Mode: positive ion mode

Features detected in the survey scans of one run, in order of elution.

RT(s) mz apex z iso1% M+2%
577 128.952 2.0e1 - - -
578 313.904 8.1e0 - - -
579 187.925 2.4e1 - - -
579 181.925 1.5e1 - - -
579 153.130 1.1e1 - - -
579 250.861 1.0e1 - - -
579 100.430 6.4e0 - - -
579 142.944 5.1e0 - - -
581 241.882 1.9e1 - - -
581 185.927 1.4e1 - - -
581 131.972 4.8e0 - - -
582 116.964 1.2e1 - - -
583 155.971 8.1e0 - - -
584 211.434 6.1e0 - - -
584 170.094 3.0e0 - - -
585 185.988 1.0e1 - - -
585 118.962 9.1e0 - - -
585 161.969 6.1e0 - - -
585 188.114 5.9e0 - - -
586 109.971 1.2e1 - - -
586 110.961 8.1e0 - - -
586 109.514 8.1e0 - - -
586 110.978 6.5e0 - - -
587 142.994 2.2e1 - - -
587 100.961 1.9e1 - - -
587 185.923 1.8e1 - - -
587 189.925 1.1e1 - - -
587 103.961 9.1e0 - - -
587 272.881 7.1e0 - - -
588 165.983 4.1e0 - - -
589 108.960 2.0e1 - - -
589 111.120 1.2e1 - - -
590 267.899 1.4e1 - - -
590 108.515 1.2e1 - - -
591 209.190 1.9e1 - - -
591 128.950 1.6e1 - - -
591 153.962 1.4e1 - - -
591 291.884 1.3e1 - - -
591 133.930 5.4e0 - - -
591 100.107 3.0e0 - - -
592 267.895 1.4e1 - - -
592 111.516 1.4e1 - - -
592 127.965 3.0e0 - - -
593 184.925 1.5e1 - - -
594 391.286 1.3e1 - - -
595 171.153 8.1e0 - - -
595 129.125 5.1e0 - - -
596 135.967 1.4e1 - - -
596 100.657 6.1e0 - - -
597 182.966 2.3e1 - - -
597 252.860 1.1e1 - - -
597 158.004 1.1e1 - - -
598 161.965 1.1e1 - - -
598 111.116 6.1e0 - - -
598 274.884 5.1e0 - - -
598 371.312 3.7e0 - - -
599 100.174 4.1e0 - - -
601 245.886 1.5e1 - - -
601 130.967 1.1e1 - - -
601 106.910 6.1e0 - - -
601 242.892 5.1e0 - - -
601 102.090 4.1e0 - - -
601 223.062 3.4e0 - - -
602 297.092 1.3e1 - - -
602 144.961 1.1e1 - - -
603 281.050 9.1e0 - - -
604 235.970 1.0e1 - - -
605 112.958 1.3e1 - - -
605 181.923 1.2e1 - - -
605 183.920 9.1e0 - - -
606 128.954 1.5e1 - - -
606 112.515 6.5e0 - - -
606 135.927 4.2e0 - - -
607 100.960 1.9e1 - - -
607 297.087 1.3e1 - - -
607 108.513 1.1e1 - - -
607 199.171 8.1e0 - - -
607 284.906 7.6e0 - - -
607 263.888 7.1e0 - - -
607 119.050 6.1e0 - - -
607 195.909 3.0e0 - - -
609 161.953 1.5e1 - - -
609 130.965 1.5e1 - - -
609 189.928 1.2e1 - - -
609 211.432 7.1e0 - - -
609 211.926 4.1e0 - - -
610 191.181 1.9e1 - - -
610 149.934 1.1e1 - - -
610 111.971 7.1e0 - - -
610 314.907 7.1e0 - - -
611 391.280 1.2e1 - - -
612 313.901 1.2e1 - - -
612 135.115 1.0e1 - - -
612 189.923 9.1e0 - - -
612 101.293 4.1e0 - - -
614 182.965 2.6e1 - - -
614 153.127 1.7e1 - - -
614 128.948 1.1e1 - - -
614 108.516 1.1e1 - - -
614 109.512 1.0e1 - - -
615 243.881 2.5e1 - - -
615 111.117 9.1e0 - - -
617 140.951 2.5e1 - - -
617 189.927 1.4e1 - - -
617 291.891 9.2e0 - - -
617 149.023 7.1e0 - - -
617 109.965 6.2e0 - - -
617 482.836 6.1e0 - - -
618 154.964 2.1e1 - - -
618 284.914 9.1e0 - - -
619 101.072 1.3e1 - - -
620 111.973 1.0e1 - - -
622 156.994 1.2e1 - - -
623 153.963 1.3e1 - - -
623 100.349 7.1e0 - - -
623 100.433 6.1e0 - - -
624 112.519 1.1e1 - - -
624 128.030 7.1e0 - - -
625 154.967 2.5e1 - - -
625 272.884 7.1e0 - - -
625 221.082 4.1e0 - - -
626 297.086 1.1e1 - - -
626 171.149 6.0e0 - - -
627 102.507 1.5e1 - - -
627 178.988 1.2e1 - - -
627 159.964 7.1e0 - - -
628 258.890 1.1e1 - - -
628 188.979 6.1e0 - - -
628 133.932 5.1e0 - - -
629 112.954 1.1e1 - - -
630 130.971 9.7e0 - - -
630 211.428 8.1e0 - - -
632 142.988 2.7e1 - - -
632 124.963 1.5e1 - - -
632 130.966 1.1e1 - - -
633 100.080 6.1e0 - - -
634 100.952 1.6e1 - - -
635 245.881 1.8e1 - - -
635 244.888 6.1e0 - - -
636 113.013 7.1e0 - - -
636 211.432 7.1e0 - - -
636 144.962 6.1e0 - - -
637 101.070 1.4e1 - - -
637 100.080 6.1e0 - - -
638 185.922 1.9e1 - - -
638 297.078 1.5e1 - - -
638 119.959 1.2e1 - - -
638 100.091 6.1e0 - - -
639 147.940 1.9e1 - - -
639 267.897 1.3e1 - - -
639 118.964 6.1e0 - - -
640 185.984 9.1e0 - - -
641 250.863 1.5e1 - - -
641 103.961 1.2e1 - - -
641 102.085 9.1e0 - - -
641 159.963 9.1e0 - - -
642 109.971 8.1e0 - - -
643 100.959 2.3e1 - - -
643 184.922 1.6e1 - - -
643 178.988 1.3e1 - - -
643 119.954 1.1e1 - - -
644 102.508 1.7e1 - - -
644 174.961 8.1e0 - - -
645 154.966 2.3e1 - - -
645 147.947 1.7e1 - - -
645 110.973 9.1e0 - - -
645 130.967 8.1e0 - - -
645 100.157 4.1e0 - - -
646 293.886 1.3e1 - - -
646 202.126 6.1e0 - - -
647 223.985 8.4e0 - - -
648 157.999 1.3e1 - - -
648 100.227 4.1e0 - - -
649 140.952 2.1e1 - - -
649 153.958 1.6e1 - - -
649 102.006 6.1e0 - - -
649 155.965 5.1e0 - - -
651 142.992 2.2e1 - - -
651 128.955 1.2e1 - - -
651 108.905 5.1e0 - - -
652 103.958 7.1e0 - - -
652 295.871 7.1e0 - - -
652 193.054 5.1e0 - - -
653 241.885 1.9e1 - - -
653 293.969 1.0e1 - - -
653 124.962 9.1e0 - - -
654 250.867 1.1e1 - - -
654 153.129 9.1e0 - - -
654 149.023 7.1e0 - - -
654 301.868 3.0e0 - - -
655 154.967 2.2e1 - - -
655 114.958 1.5e1 - - -
655 178.990 1.2e1 - - -
655 302.855 6.1e0 - - -
655 187.986 4.1e0 - - -
656 100.291 3.0e0 - - -
657 100.956 1.9e1 - - -
657 223.990 1.0e1 - - -
657 102.093 6.0e0 - - -
657 133.932 5.1e0 - - -
